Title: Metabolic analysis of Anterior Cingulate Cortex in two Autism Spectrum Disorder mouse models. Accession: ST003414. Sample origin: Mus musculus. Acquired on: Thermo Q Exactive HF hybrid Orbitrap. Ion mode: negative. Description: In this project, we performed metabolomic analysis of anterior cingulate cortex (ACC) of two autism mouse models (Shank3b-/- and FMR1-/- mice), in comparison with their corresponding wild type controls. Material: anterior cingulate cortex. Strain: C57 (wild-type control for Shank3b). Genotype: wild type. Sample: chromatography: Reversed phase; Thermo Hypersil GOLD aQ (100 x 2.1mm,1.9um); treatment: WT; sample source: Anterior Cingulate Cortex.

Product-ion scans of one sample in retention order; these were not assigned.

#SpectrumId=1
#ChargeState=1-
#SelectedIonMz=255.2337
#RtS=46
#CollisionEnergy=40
255.2338[100]
73.0707[1]
END

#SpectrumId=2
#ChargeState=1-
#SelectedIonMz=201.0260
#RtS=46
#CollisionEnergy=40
201.0264[12]
193.2269[3]
159.8943[6]
159.0164[4]
158.8934[13]
157.0359[6]
63.9929[2]
59.0141[100]
END

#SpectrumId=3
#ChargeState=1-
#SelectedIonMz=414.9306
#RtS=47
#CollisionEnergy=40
360.7183[79]
236.9728[92]
215.7556[72]
110.0804[65]
59.0141[100]
END

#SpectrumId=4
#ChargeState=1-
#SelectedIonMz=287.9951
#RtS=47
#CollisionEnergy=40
233.2858[13]
199.9737[15]
106.9427[11]
97.8553[13]
59.0141[100]
END

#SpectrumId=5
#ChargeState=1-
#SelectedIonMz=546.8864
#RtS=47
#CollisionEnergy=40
284.1171[83]
136.4776[100]
83.1723[88]
80.9641[82]
65.6346[86]
63.2055[85]
END

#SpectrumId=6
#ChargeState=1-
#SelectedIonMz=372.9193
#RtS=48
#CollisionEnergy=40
330.9126[19]
236.9736[40]
193.9639[16]
133.0575[14]
123.8505[13]
98.1099[14]
73.8915[14]
59.0140[100]
END

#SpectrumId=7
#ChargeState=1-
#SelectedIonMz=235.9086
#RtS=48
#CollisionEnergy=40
208.9509[3]
191.9845[8]
59.0140[100]
END

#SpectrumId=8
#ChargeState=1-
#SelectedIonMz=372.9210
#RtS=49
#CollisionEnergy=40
236.9717[29]
236.0727[14]
222.7813[17]
195.8415[13]
193.9636[16]
115.9217[16]
66.9955[12]
64.9962[12]
59.0140[100]
52.9572[16]
END

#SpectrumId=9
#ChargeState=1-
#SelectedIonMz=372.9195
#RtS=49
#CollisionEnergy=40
236.9722[25]
140.9684[11]
101.1427[13]
91.2579[17]
84.4726[15]
77.3116[13]
59.0141[100]
END

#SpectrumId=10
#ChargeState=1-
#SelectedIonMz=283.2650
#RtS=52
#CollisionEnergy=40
283.3389[1]
283.3220[1]
283.2650[100]
283.1880[1]
END

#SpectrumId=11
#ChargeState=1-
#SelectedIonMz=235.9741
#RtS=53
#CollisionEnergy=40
235.9741[5]
208.9510[3]
191.9845[7]
59.0140[100]
END

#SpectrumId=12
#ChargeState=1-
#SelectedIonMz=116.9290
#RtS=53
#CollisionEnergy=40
116.9289[100]
100.9265[1]
99.9262[34]
END

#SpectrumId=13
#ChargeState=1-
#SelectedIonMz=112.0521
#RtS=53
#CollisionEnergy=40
112.0519[100]
82.3404[3]
65.8232[3]
62.1544[3]
58.1126[2]
END

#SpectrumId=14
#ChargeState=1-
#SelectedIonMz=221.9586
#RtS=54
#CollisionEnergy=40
193.0899[9]
177.9686[55]
172.9634[8]
59.0141[100]
END

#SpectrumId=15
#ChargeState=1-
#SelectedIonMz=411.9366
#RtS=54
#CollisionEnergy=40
354.3231[9]
302.2863[11]
273.0375[10]
244.2518[9]
235.9745[44]
234.9760[16]
225.1620[10]
137.8709[8]
59.0140[100]
END

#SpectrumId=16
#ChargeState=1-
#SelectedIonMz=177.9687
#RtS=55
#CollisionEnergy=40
177.9697[2]
151.9532[3]
91.9318[4]
90.9241[3]
59.0140[100]
END

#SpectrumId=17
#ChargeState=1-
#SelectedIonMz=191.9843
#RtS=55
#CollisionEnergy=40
107.9268[7]
90.9239[4]
59.0140[100]
END

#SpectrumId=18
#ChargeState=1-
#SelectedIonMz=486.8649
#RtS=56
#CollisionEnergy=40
368.2917[89]
206.8002[100]
182.2216[92]
101.1367[77]
90.9346[78]
59.0141[76]
56.0495[73]
51.0788[92]
END

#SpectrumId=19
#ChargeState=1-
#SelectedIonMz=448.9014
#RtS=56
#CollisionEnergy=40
346.8705[76]
302.2880[100]
258.8903[57]
151.9823[52]
113.1295[43]
END

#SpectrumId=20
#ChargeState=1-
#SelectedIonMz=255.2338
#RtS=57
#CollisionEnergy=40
255.2337[100]
63.8081[1]
END

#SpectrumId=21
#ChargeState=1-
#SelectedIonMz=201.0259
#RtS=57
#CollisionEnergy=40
201.0260[12]
159.8946[4]
159.0157[3]
158.8937[9]
157.0361[5]
59.0140[100]
END

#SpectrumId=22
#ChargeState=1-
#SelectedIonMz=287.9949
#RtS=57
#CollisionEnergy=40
236.9828[10]
234.8593[12]
104.4622[11]
74.5189[10]
60.2176[10]
59.0141[100]
END

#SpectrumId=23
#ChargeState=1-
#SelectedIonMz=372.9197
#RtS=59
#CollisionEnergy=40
369.9040[14]
252.0258[13]
244.9778[13]
236.9711[20]
235.9744[15]
233.2707[13]
194.9677[13]
59.0141[100]
END

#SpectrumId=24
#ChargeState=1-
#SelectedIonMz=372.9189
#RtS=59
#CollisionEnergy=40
338.3790[14]
283.0186[14]
236.9733[21]
234.9766[17]
115.9213[17]
64.9209[12]
59.0141[100]
END

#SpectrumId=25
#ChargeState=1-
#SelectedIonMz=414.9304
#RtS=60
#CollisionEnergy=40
304.0893[52]
302.2789[71]
251.2973[47]
207.9471[49]
196.1364[54]
59.0141[100]
END

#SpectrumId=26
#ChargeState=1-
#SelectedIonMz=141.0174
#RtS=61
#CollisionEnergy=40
118.1898[9]
73.9870[10]
73.6663[9]
59.8192[10]
59.0141[100]
53.4729[10]
END

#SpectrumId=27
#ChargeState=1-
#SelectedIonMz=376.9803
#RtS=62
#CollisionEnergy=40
310.9591[53]
310.8365[52]
272.9703[100]
201.0266[50]
195.1786[50]
164.9976[48]
140.0348[53]
100.1285[55]
92.9361[49]
59.0141[85]
END

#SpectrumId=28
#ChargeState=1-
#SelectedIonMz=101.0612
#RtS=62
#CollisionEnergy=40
101.0611[100]
100.9331[3]
100.9261[9]
99.9258[6]
END

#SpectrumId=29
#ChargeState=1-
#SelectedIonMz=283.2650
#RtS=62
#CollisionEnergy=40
283.3601[1]
283.2651[100]
283.1919[1]
END

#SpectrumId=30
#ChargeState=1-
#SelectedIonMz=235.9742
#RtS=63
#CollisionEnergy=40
235.9741[5]
208.9511[3]
191.9846[8]
59.0140[100]
END

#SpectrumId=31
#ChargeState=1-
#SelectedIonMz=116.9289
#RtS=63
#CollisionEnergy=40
116.9289[100]
100.9262[1]
99.9261[34]
END

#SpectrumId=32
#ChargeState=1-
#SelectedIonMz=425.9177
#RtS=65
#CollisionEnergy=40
293.8763[77]
275.8656[100]
233.8544[32]
217.8592[48]
78.9595[41]
END

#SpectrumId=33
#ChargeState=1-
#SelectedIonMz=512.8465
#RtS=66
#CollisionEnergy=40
503.1142[70]
347.2978[70]
302.2785[100]
286.9806[65]
282.7560[82]
80.9685[66]
69.0227[65]
60.0426[69]
END

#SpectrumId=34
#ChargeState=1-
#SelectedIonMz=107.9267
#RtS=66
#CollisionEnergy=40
107.9268[31]
101.1379[13]
96.9601[10]
91.9216[24]
90.9239[100]
END

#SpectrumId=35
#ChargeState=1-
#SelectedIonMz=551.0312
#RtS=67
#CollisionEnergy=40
302.3094[100]
302.2721[86]
299.0317[50]
182.6292[46]
108.4298[51]
81.5162[44]
60.4102[46]
END

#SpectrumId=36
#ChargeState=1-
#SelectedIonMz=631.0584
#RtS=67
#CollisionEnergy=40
595.0368[100]
444.1718[52]
176.9716[47]
160.8149[47]
82.1130[49]
END

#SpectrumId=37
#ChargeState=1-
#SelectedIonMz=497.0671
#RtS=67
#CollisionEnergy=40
304.0612[86]
302.2881[100]
244.1002[50]
78.9590[85]
77.0381[62]
67.0517[58]
END

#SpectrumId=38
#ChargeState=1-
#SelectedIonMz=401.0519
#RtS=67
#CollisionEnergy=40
96.9604[100]
78.9594[7]
END

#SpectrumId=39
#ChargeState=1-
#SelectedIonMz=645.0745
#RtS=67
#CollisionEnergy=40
612.6063[58]
581.5787[60]
557.5179[54]
360.2679[58]
336.9070[54]
302.3026[100]
209.2417[55]
206.0459[56]
END

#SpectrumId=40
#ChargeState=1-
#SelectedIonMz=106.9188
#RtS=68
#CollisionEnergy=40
106.9190[25]
97.5147[9]
89.9259[100]
72.2633[11]
54.4764[9]
END
